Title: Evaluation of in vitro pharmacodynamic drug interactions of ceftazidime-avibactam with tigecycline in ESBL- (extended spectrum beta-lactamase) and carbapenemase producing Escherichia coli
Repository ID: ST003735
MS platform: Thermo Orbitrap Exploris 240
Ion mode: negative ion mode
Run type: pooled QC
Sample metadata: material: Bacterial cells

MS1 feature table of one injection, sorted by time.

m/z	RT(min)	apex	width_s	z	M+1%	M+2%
116.0256	1.42	2.7e5	5	-	-	-
120.0205	1.42	1.7e5	3	-	-	-
337.1846	1.42	1.4e5	12	-	-	-
298.0249	1.42	1.2e5	6	-	-	-
232.9784	1.42	8.1e4	3	-	-	-
146.0474	1.42	8.0e4	3	-	-	-
143.0365	1.42	7.8e4	10	-	-	-
279.1273	1.42	7.8e4	4	-	-	-
263.1289	1.43	4.3e5	4	-	-	-
687.9801	1.43	4.0e5	21	-	-	-
169.1236	1.43	2.7e5	4	-	-	-
299.2592	1.43	2.1e5	6	-	-	-
315.2543	1.43	1.7e5	4	-	-	-
162.9826	1.43	1.5e5	6	-	-	-
285.2437	1.43	1.2e5	6	-	-	-
279.2331	1.43	7.5e4	3	-	-	-
132.0569	1.44	6.4e5	4	-	-	-
66.0098	1.44	4.9e5	4	-	-	-
673.4626	1.44	4.2e5	21	-	-	-
323.1689	1.44	3.2e5	7	-	-	-
148.0631	1.44	1.9e5	3	-	-	-
93.0095	1.44	1.1e5	8	-	-	-
674.9708	1.44	1.1e5	19	-	-	-
145.0522	1.45	1.2e6	2	-	-	-
201.1135	1.45	7.4e5	4	-	-	-
305.2158	1.45	7.1e5	13	1	23	-
162.0787	1.45	1.8e5	14	-	-	-
321.1738	1.45	1.2e5	12	-	-	-
194.9739	1.45	1.2e5	8	-	-	-
165.0784	1.45	1.0e5	10	-	-	-
513.3223	1.45	9.9e4	4	-	-	-
659.9494	1.45	9.1e4	16	-	-	-
353.1798	1.45	7.8e4	6	-	-	-
295.2282	1.45	7.3e4	13	-	-	-
356.1720	1.46	4.4e5	5	-	-	-
431.2113	1.46	3.2e5	5	-	-	-
391.1536	1.46	2.6e5	4	-	-	-
330.1560	1.46	2.2e5	6	-	-	-
98.0249	1.46	1.9e5	17	-	-	-
427.1856	1.46	1.9e5	5	-	-	-
405.2037	1.46	1.8e5	6	-	-	-
307.1592	1.46	1.5e5	6	-	-	-
283.1375	1.46	1.5e5	7	-	-	-
192.1158	1.46	1.4e5	6	-	-	-
253.0846	1.46	8.2e4	2	-	-	-
272.2315	1.46	7.7e4	9	-	-	-
291.2002	1.47	2.2e6	12	1	16	6
116.9287	1.47	1.7e6	22	-	-	-
220.1466	1.47	1.2e6	4	-	-	-
171.0679	1.47	9.6e5	3	-	-	-
213.0896	1.47	8.4e5	4	1	11	-
375.1796	1.47	6.1e5	5	1	24	-
211.0740	1.47	4.4e5	3	-	-	-
212.0944	1.47	3.9e5	3	-	-	-
184.0630	1.47	3.8e5	5	-	-	-
196.0631	1.47	3.8e5	4	-	-	-
252.1005	1.47	3.6e5	6	-	-	-
210.0787	1.47	3.2e5	5	-	-	-
173.0471	1.47	2.8e5	4	-	-	-
227.1053	1.47	2.8e5	4	-	-	-
182.0474	1.47	2.7e5	4	-	-	-
264.1004	1.47	2.6e5	4	-	-	-
430.2353	1.47	2.6e5	3	-	-	-
187.0627	1.47	2.6e5	5	-	-	-
185.0836	1.47	2.5e5	4	-	-	-
170.0474	1.47	2.3e5	15	-	-	-
609.3407	1.47	2.1e5	4	1	39	-
228.0894	1.47	1.7e5	4	-	-	-
202.0736	1.47	1.7e5	6	-	-	-
191.0941	1.47	1.4e5	6	-	-	-
201.0784	1.47	1.4e5	4	-	-	-
279.1115	1.47	1.3e5	8	-	-	-
197.0583	1.47	1.3e5	8	-	-	-
249.0896	1.47	1.2e5	4	-	-	-
214.1100	1.47	1.1e5	8	-	-	-
241.1207	1.47	1.1e5	11	-	-	-
227.0690	1.47	1.0e5	5	-	-	-
159.0315	1.47	9.3e4	14	-	-	-
226.0737	1.47	9.0e4	4	-	-	-
660.9566	1.47	8.9e4	11	-	-	-
203.0941	1.47	8.1e4	4	-	-	-
73.2941	1.47	7.5e4	5	-	-	-
173.0836	1.48	3.5e5	6	-	-	-
73.2947	1.48	2.2e5	4	-	-	-
233.1549	1.48	1.9e5	4	-	-	-
156.0015	1.48	1.4e5	19	-	-	-
210.8613	1.48	1.0e5	2	-	-	-
248.9735	1.48	7.4e4	5	-	-	-
329.1529	1.49	1.2e6	6	-	-	-
467.1415	1.49	5.0e5	6	1	15	-
700.9880	1.49	4.8e5	21	1	45	-
191.1080	1.49	4.6e5	3	-	-	-
331.1499	1.49	3.8e5	4	-	-	-
686.9725	1.49	3.6e5	21	-	-	-
499.2373	1.49	2.8e5	4	-	-	-
389.1645	1.49	2.6e5	6	-	-	-
339.1638	1.49	2.0e5	5	-	-	-
136.9914	1.49	1.5e5	21	-	-	-
237.1131	1.49	1.2e5	3	-	-	-
389.2916	1.49	9.4e4	7	-	-	-
369.3017	1.49	9.2e4	10	-	-	-
112.0171	1.49	8.7e4	9	-	-	-
327.2544	1.49	8.1e4	11	-	-	-
61.0182	1.50	2.0e6	4	-	-	-
133.0521	1.50	1.4e6	4	-	-	-
130.0412	1.50	1.0e6	2	-	-	-
163.0628	1.50	9.5e5	11	-	-	-
132.0569	1.50	9.4e5	2	-	-	-
120.0569	1.50	8.2e5	5	-	-	-
90.0098	1.50	8.2e5	2	-	-	-
65.9986	1.50	7.6e5	2	-	-	-
121.0521	1.50	7.5e5	4	-	-	-
108.0204	1.50	5.7e5	2	-	-	-
104.0256	1.50	5.3e5	2	-	-	-
82.0299	1.50	4.3e5	7	-	-	-
309.1533	1.50	4.1e5	7	-	-	-
269.2124	1.50	4.0e5	5	-	-	-
271.2281	1.50	4.0e5	10	-	-	-
105.0460	1.50	3.7e5	8	-	-	-
148.0519	1.50	3.3e5	2	-	-	-
144.0569	1.50	3.3e5	4	-	-	-
79.0302	1.50	3.0e5	5	-	-	-
138.0675	1.50	3.0e5	8	-	-	-
150.0675	1.50	2.8e5	6	-	-	-
117.0203	1.50	2.8e5	2	-	-	-
199.1341	1.50	2.6e5	12	-	-	-
135.0678	1.50	1.7e5	8	-	-	-
121.0286	1.50	1.5e5	6	-	-	-
74.0248	1.50	1.5e5	9	-	-	-
164.0468	1.50	1.4e5	13	-	-	-
146.0362	1.50	1.3e5	9	-	-	-
81.0459	1.50	1.3e5	11	-	-	-
211.0953	1.50	1.3e5	4	-	-	-
178.0624	1.50	1.1e5	5	-	-	-
281.1760	1.50	1.1e5	7	-	-	-
165.0923	1.50	1.0e5	2	-	-	-
92.0255	1.51	1.7e6	4	-	-	-
131.0365	1.51	1.5e6	2	-	-	-
91.0303	1.51	1.4e6	4	-	-	-
99.0201	1.51	1.2e6	2	-	-	-
124.0518	1.51	8.7e5	2	-	-	-
118.0412	1.51	7.9e5	4	-	-	-
68.0143	1.51	7.8e5	4	-	-	-
67.0302	1.51	7.8e5	4	-	-	-
147.0678	1.51	7.1e5	4	-	-	-
122.0362	1.51	6.6e5	2	-	-	-
82.0411	1.51	6.5e5	4	-	-	-
69.0095	1.51	5.9e5	2	-	-	-
134.0361	1.51	4.6e5	2	-	-	-
136.0518	1.51	4.1e5	7	-	-	-
295.1375	1.51	3.9e5	6	1	24	-
97.0408	1.51	3.5e5	6	-	-	-
66.0179	1.51	3.0e5	4	-	-	-
95.0252	1.51	2.8e5	7	-	-	-
123.0565	1.51	2.7e5	5	-	-	-
149.0471	1.51	2.4e5	2	-	-	-
120.0205	1.51	2.3e5	2	-	-	-
110.0361	1.51	2.1e5	4	-	-	-
64.0068	1.51	1.4e5	2	-	-	-
146.0725	1.51	1.3e5	11	-	-	-
257.2125	1.51	1.1e5	8	-	-	-
96.0092	1.51	1.1e5	9	-	-	-
86.0248	1.51	9.8e4	8	-	-	-
85.0044	1.51	9.8e4	3	-	-	-
101.0609	1.52	2.1e6	18	1	5	-
155.1079	1.52	3.1e5	5	-	-	-
713.4946	1.52	2.2e5	22	-	-	-
715.0033	1.52	1.9e5	6	-	-	-
313.2387	1.52	1.7e5	7	-	-	-
341.2703	1.52	1.1e5	6	-	-	-
267.1969	1.52	1.1e5	4	-	-	-
197.1549	1.52	1.0e5	7	-	-	-
381.2320	1.52	7.4e4	4	-	-	-
243.1967	1.53	6.9e5	4	1	12	-
270.2077	1.53	3.9e5	3	-	-	-
241.1811	1.53	3.2e5	3	-	-	-
205.1600	1.53	2.6e5	21	-	-	-
168.1032	1.53	2.5e5	3	-	-	-
269.0857	1.53	1.2e5	3	-	-	-
63.9927	1.53	8.2e4	19	-	-	-
167.8368	1.53	7.9e4	4	-	-	-
185.1185	1.54	9.0e5	4	1	14	-
185.1549	1.54	3.1e5	25	-	-	-
325.1483	1.54	2.1e5	6	-	-	-
672.9570	1.54	1.6e5	9	-	-	-
281.1431	1.54	1.5e5	4	-	-	-
134.0474	1.54	1.3e5	42	-	-	-
305.1797	1.54	1.3e5	6	-	-	-
121.0409	1.54	1.1e5	7	-	-	-
387.1489	1.54	8.8e4	3	-	-	-
455.1747	1.54	8.3e4	3	-	-	-
266.0744	1.54	8.1e4	13	-	-	-
239.1291	1.55	9.8e5	4	1	19	-
295.1552	1.55	3.6e5	4	-	-	-
195.1393	1.55	2.8e5	4	-	-	-
235.0976	1.55	2.7e5	3	-	-	-
699.4787	1.55	2.0e5	20	2	84	-
141.0923	1.55	1.9e5	4	-	-	-
281.1219	1.55	1.9e5	3	-	-	-
298.1299	1.55	1.3e5	6	-	-	-
299.2230	1.55	9.4e4	3	-	-	-
694.9878	1.55	9.0e4	17	-	-	-
759.5175	1.56	2.2e6	3	1	50	-
83.0585	1.56	1.9e6	2	-	-	-
787.5488	1.56	8.8e5	4	1	40	16
82.8345	1.56	7.0e5	3	-	-	-
83.1699	1.56	5.9e5	3	-	-	-
771.5177	1.56	5.1e5	4	1	52	-
85.9491	1.56	5.0e5	3	-	-	-
249.1532	1.56	4.7e5	4	-	-	-
83.0578	1.56	3.8e5	3	-	-	-
229.1810	1.56	2.9e5	6	-	-	-
291.1639	1.56	2.8e5	3	-	-	-
182.9888	1.56	1.0e5	6	-	-	-
255.1240	1.57	2.0e6	3	1	14	-
79.9438	1.57	1.8e6	2	-	-	-
186.0788	1.57	1.5e6	2	-	-	-
172.0631	1.57	1.4e6	2	-	-	-
157.0522	1.57	1.4e6	2	-	-	-
213.0896	1.57	1.2e6	2	-	-	-
171.0679	1.57	1.2e6	2	-	-	-
705.4707	1.57	1.2e6	4	1	38	-
159.0675	1.57	1.2e6	2	-	-	-
225.0897	1.57	8.1e5	2	-	-	-
707.4873	1.57	8.0e5	2	1	34	-
198.0787	1.57	8.0e5	2	-	-	-
731.4864	1.57	7.3e5	4	1	55	-
252.1005	1.57	5.8e5	2	-	-	-
161.0834	1.57	5.3e5	4	-	-	-
355.1954	1.57	5.2e5	3	-	-	-
237.0895	1.57	3.9e5	3	-	-	-
743.4867	1.57	3.8e5	3	-	-	-
174.0786	1.57	3.7e5	2	-	-	-
205.0733	1.57	3.5e5	3	-	-	-
183.0677	1.57	3.4e5	3	-	-	-
188.0944	1.57	3.4e5	2	-	-	-
96.0568	1.57	3.4e5	4	-	-	-
190.0738	1.57	3.0e5	4	-	-	-
279.1603	1.57	3.0e5	4	-	-	-
79.9431	1.57	2.9e5	3	-	-	-
169.0522	1.57	2.5e5	4	-	-	-
200.9996	1.58	1.6e6	2	-	-	-
327.1639	1.58	1.2e6	2	-	-	-
665.4399	1.58	1.0e6	3	1	31	-
341.1796	1.58	9.0e5	3	-	-	-
763.5128	1.58	8.5e5	2	-	-	-
845.6577	1.58	7.1e5	2	1	74	-
307.1951	1.58	7.0e5	2	-	-	-
735.4821	1.58	6.1e5	3	-	-	-
761.4990	1.58	5.7e5	2	1	37	-
273.1345	1.58	5.2e5	3	-	-	-
215.1654	1.58	4.6e5	7	-	-	-
277.1446	1.58	3.8e5	4	-	-	-
211.1342	1.58	3.2e5	4	-	-	-
130.9314	1.59	2.0e6	3	-	-	-
181.0178	1.59	1.9e6	2	-	-	-
206.9600	1.59	1.4e6	3	-	-	-
459.2061	1.59	1.2e6	3	-	-	-
230.9826	1.59	1.1e6	3	-	-	-
216.9945	1.59	9.8e5	2	-	-	-
125.8992	1.59	8.6e5	3	-	-	-
208.9582	1.59	8.0e5	2	-	-	-
101.0245	1.59	7.0e5	3	-	-	-
155.0716	1.59	6.6e5	3	-	-	-
201.1498	1.59	6.4e5	3	-	-	-
700.4877	1.59	6.2e5	22	-	-	-
229.1446	1.59	4.8e5	3	-	-	-
257.1397	1.59	4.7e5	3	-	-	-
701.4930	1.59	4.7e5	22	-	-	-
173.0826	1.59	4.3e5	4	-	-	-
99.0201	1.59	4.2e5	4	-	-	-
325.1663	1.59	3.7e5	3	-	-	-
285.1345	1.59	3.7e5	3	-	-	-
241.1447	1.59	3.4e5	7	-	-	-
213.1498	1.59	3.1e5	6	-	-	-
183.1392	1.59	2.9e5	4	-	-	-
171.9579	1.59	2.8e5	2	-	-	-
239.9703	1.59	2.4e5	4	-	-	-
199.9529	1.59	2.1e5	3	-	-	-
259.1553	1.59	2.0e5	4	-	-	-
243.1240	1.59	2.0e5	4	-	-	-
712.4912	1.59	2.0e5	4	-	-	-
343.1762	1.59	1.5e5	3	-	-	-
193.0873	1.59	1.3e5	4	-	-	-
271.1917	1.59	1.3e5	5	-	-	-
391.1804	1.59	1.1e5	4	-	-	-
205.8673	1.60	2.0e6	2	-	-	-
149.9449	1.60	1.9e6	3	-	-	-
187.1342	1.60	1.8e6	2	-	-	-
303.7657	1.60	1.6e6	3	-	-	-
196.9721	1.60	1.5e6	2	-	-	-
200.0932	1.60	1.5e6	3	-	-	-
728.5234	1.60	1.5e6	2	1	44	-
159.1029	1.60	1.4e6	2	-	-	-
163.0403	1.60	1.4e6	2	-	-	-
183.1029	1.60	1.4e6	2	-	-	-
163.0767	1.60	1.3e6	2	-	-	-
228.1606	1.60	1.3e6	2	-	-	-
125.9004	1.60	1.2e6	3	-	-	-
85.0296	1.60	1.2e6	2	-	-	-
690.5073	1.60	1.1e6	3	1	59	-
103.9568	1.60	1.1e6	3	-	-	-
157.0872	1.60	1.1e6	3	-	-	-
216.8305	1.60	1.1e6	3	-	-	-
169.0872	1.60	1.1e6	2	-	-	-
227.1291	1.60	1.1e6	2	-	-	-
266.0746	1.60	1.0e6	2	-	-	-
169.0985	1.60	9.4e5	2	-	-	-
634.4452	1.60	8.7e5	2	1	32	-
730.5396	1.60	8.5e5	2	1	56	-
259.1090	1.60	8.0e5	4	-	-	-
199.0978	1.60	7.3e5	2	-	-	-
327.8103	1.60	7.1e5	2	-	-	-
76.5000	1.60	6.8e5	4	-	-	-
674.4767	1.60	6.1e5	2	-	-	-
105.9550	1.60	5.8e5	2	-	-	-
197.0821	1.60	5.7e5	2	-	-	-
199.1090	1.60	5.5e5	2	-	-	-
251.0595	1.60	5.4e5	2	-	-	-
203.9398	1.60	5.3e5	2	-	-	-
201.1135	1.60	5.3e5	2	-	-	-
338.7740	1.60	5.2e5	2	-	-	-
213.1134	1.60	5.2e5	2	-	-	-
127.8975	1.60	5.1e5	3	-	-	-
675.4794	1.60	5.1e5	3	-	-	-
240.8758	1.60	5.0e5	3	-	-	-
676.4925	1.60	5.0e5	2	-	-	-
143.0715	1.60	4.9e5	3	-	-	-
199.0072	1.60	4.9e5	4	-	-	-
215.1291	1.60	4.6e5	2	-	-	-
227.0927	1.60	4.5e5	2	-	-	-
357.0220	1.60	4.5e5	3	-	-	-
187.0977	1.60	4.4e5	3	-	-	-
217.1447	1.60	4.3e5	2	-	-	-
231.1604	1.60	4.2e5	2	-	-	-
275.1403	1.60	4.2e5	2	-	-	-
237.1135	1.60	3.8e5	2	-	-	-
207.8655	1.60	3.8e5	2	-	-	-
181.0873	1.60	3.6e5	2	-	-	-
215.0926	1.60	3.2e5	2	-	-	-
205.0872	1.60	3.2e5	2	-	-	-
422.2544	1.60	3.2e5	3	-	-	-
307.7614	1.60	3.1e5	3	-	-	-
704.4875	1.60	3.1e5	2	-	-	-
243.1603	1.60	3.0e5	2	-	-	-
267.0908	1.60	3.0e5	4	-	-	-
91.0554	1.60	2.9e5	2	-	-	-
71.0139	1.60	2.5e5	6	-	-	-
127.0766	1.60	2.3e5	5	-	-	-
218.8284	1.60	2.3e5	3	-	-	-
191.0716	1.60	2.1e5	4	-	-	-
225.1498	1.60	1.9e5	7	-	-	-
329.2335	1.60	1.9e5	5	-	-	-
241.0305	1.60	1.8e5	3	-	-	-
287.2230	1.60	1.6e5	5	-	-	-
99.0089	1.60	1.6e5	2	-	-	-
245.1396	1.60	1.6e5	6	-	-	-
285.2074	1.60	1.6e5	6	-	-	-
156.9125	1.60	1.5e5	3	-	-	-
316.7267	1.62	2.1e6	3	-	-	-
405.6601	1.62	1.4e6	2	-	-	-
247.8432	1.62	1.1e6	3	-	-	-
269.8896	1.62	1.1e6	3	-	-	-
301.7676	1.62	1.1e6	3	-	-	-
399.6666	1.62	1.0e6	2	-	-	-
305.7637	1.62	9.8e5	3	-	-	-
245.8451	1.62	9.5e5	3	-	-	-
132.8680	1.62	9.0e5	2	-	-	-
271.8878	1.62	8.5e5	3	-	-	-
325.1197	1.62	7.0e5	3	-	-	-
180.9569	1.62	6.4e5	3	-	-	-
241.0832	1.62	5.7e5	2	-	-	-
233.0933	1.62	5.3e5	2	-	-	-
318.7244	1.62	4.4e5	2	-	-	-
214.1450	1.62	3.8e5	4	-	-	-
182.9550	1.62	2.8e5	2	-	-	-
136.8630	1.62	2.7e5	3	-	-	-
492.3098	1.62	2.1e5	3	-	-	-
155.0828	1.62	2.0e5	3	-	-	-
136.9671	1.62	1.8e5	2	-	-	-
87.0452	1.63	6.5e5	13	-	-	-
227.7938	1.63	6.3e5	3	-	-	-
424.2476	1.63	5.0e5	5	-	-	-
153.0671	1.63	9.5e4	2	-	-	-
584.2726	1.63	8.1e4	4	-	-	-
181.9919	1.65	5.5e5	7	1	9	-
129.0195	1.65	1.5e5	4	-	-	-
412.3187	1.65	1.2e5	4	-	-	-
319.1302	1.65	9.9e4	3	-	-	-
187.0184	1.65	8.7e4	4	-	-	-
171.8319	1.66	1.6e5	2	-	-	-
137.0246	1.66	1.6e5	4	-	-	-
196.0712	1.66	1.5e5	4	-	-	-
285.1127	1.66	1.2e5	3	-	-	-
186.1137	1.68	3.0e5	7	1	8	-
136.8918	1.68	1.0e5	57	-	-	-
106.0411	1.69	2.0e6	3	-	-	-
134.8948	1.69	3.4e5	53	-	-	-
130.0592	1.69	3.2e5	5	1	14	63
91.0554	1.69	2.3e5	4	-	-	-
